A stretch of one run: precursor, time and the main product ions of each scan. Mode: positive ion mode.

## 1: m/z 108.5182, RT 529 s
short (<15%)	74.9325; 88.0944; 88.0054; 92.9482; 107.0122; 102.9612; 106.1426
medium (15-50%)	106.0160; 98.0082
tall (>50%)	97.0094

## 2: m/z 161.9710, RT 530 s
short (<15%)	94.9657; 95.0843; 114.9557; 112.9551; 117.9592; 75.9456; 78.9475; 103.0350; 102.9586; 134.0631; 97.9528; 132.9677; 148.9554; 92.9475; 105.9832; 142.9611
medium (15-50%)	103.9535; 119.9600; 115.9623; 121.8909; 117.9798
tall (>50%)	116.9726

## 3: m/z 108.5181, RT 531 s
short (<15%)	93.0081; 99.0068; 101.9489; 93.9508
medium (15-50%)	102.9529; 107.0138; 88.0038; 98.0087; 103.9441
tall (>50%)	97.0104; 106.0173

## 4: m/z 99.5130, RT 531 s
short (<15%)	89.0015; 87.0039
medium (15-50%)	88.0068; 93.9574
tall (>50%)	97.0108

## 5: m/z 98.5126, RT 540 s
short (<15%)	88.9998; 92.9493; 96.1268
medium (15-50%)	84.0043; 87.1134
tall (>50%)	96.0087; 97.0116; 90.9483; 87.0049

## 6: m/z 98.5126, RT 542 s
short (<15%)	74.9391; 89.0478
medium (15-50%)	96.0106; 89.9412; 84.0025
tall (>50%)	87.0048; 97.0098; 90.9486

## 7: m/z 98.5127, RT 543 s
medium (15-50%)	75.0013; 84.0033; 88.9528; 97.0083; 94.9425
tall (>50%)	96.0100; 87.0048

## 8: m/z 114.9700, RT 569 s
short (<15%)	78.0151; 112.9570; 91.9508
medium (15-50%)	100.9429; 92.9474; 108.9566
tall (>50%)	90.9481

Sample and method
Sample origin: Mus musculus
Acquired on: maXis
Study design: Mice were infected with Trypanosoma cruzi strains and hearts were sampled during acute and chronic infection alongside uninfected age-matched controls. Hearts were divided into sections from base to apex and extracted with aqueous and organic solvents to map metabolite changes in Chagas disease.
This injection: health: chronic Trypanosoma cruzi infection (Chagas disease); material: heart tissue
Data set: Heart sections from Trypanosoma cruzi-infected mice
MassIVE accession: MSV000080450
